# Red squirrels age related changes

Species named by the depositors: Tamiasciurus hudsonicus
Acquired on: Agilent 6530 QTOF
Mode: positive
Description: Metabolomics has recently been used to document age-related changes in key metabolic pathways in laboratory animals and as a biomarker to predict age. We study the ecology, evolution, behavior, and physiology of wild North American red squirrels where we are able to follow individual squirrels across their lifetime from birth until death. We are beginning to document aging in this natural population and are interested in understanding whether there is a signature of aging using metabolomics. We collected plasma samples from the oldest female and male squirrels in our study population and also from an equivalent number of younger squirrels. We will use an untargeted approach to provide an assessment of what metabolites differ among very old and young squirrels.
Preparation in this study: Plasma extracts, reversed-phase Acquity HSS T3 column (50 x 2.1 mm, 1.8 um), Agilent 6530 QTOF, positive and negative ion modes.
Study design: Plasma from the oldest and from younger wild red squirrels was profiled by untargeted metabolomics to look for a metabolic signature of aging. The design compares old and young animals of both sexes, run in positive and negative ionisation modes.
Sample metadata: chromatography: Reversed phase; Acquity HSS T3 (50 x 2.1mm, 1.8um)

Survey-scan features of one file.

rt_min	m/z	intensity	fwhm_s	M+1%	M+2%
23.12	438.747	6.0e3	5	-	-
23.12	875.460	3.7e3	4	-	-
23.12	705.513	3.5e3	3	-	-
23.12	628.897	3.4e3	5	-	-
23.13	422.329	1.9e4	8	31	-
23.13	855.491	6.7e3	4	-	-
23.13	797.542	4.9e3	3	-	-
23.13	819.532	4.3e3	5	-	-
23.13	817.575	3.8e3	9	-	-
23.13	801.560	3.6e3	5	-	-
23.13	871.461	3.4e3	4	-	-
23.14	787.571	2.1e4	6	-	-
23.14	532.215	1.8e4	7	45	15
23.14	780.556	1.4e4	4	49	-
23.14	873.463	5.1e3	4	-	-
23.14	825.584	3.1e3	8	-	-
23.14	267.273	3.0e3	2	-	-
23.14	367.340	6.8e3	3	-	-
23.14	496.348	4.1e3	2	-	-
23.15	613.885	2.3e4	5	-	-
23.15	626.895	1.4e4	5	50	-
23.15	612.885	5.4e3	6	-	-
23.15	559.470	3.3e3	4	44	-
23.16	856.535	3.7e3	2	-	-
23.16	689.497	3.6e3	6	46	-
23.17	883.493	8.1e3	6	54	54
23.17	708.505	7.2e3	6	78	-
23.17	596.493	6.5e3	4	-	-
23.17	772.550	6.2e3	9	-	-
23.17	658.459	4.6e3	3	75	-
23.18	519.402	1.9e4	3	34	-
23.18	287.237	1.1e4	3	24	-
23.18	865.517	1.1e4	4	-	-
23.18	651.425	7.7e3	6	-	-
23.18	569.886	5.0e3	2	-	-
23.18	858.568	4.0e3	6	-	-
23.18	431.760	3.9e3	4	-	-
23.19	493.210	2.3e4	4	30	42
23.19	420.244	1.3e4	3	47	-
23.19	756.552	1.3e4	3	48	-
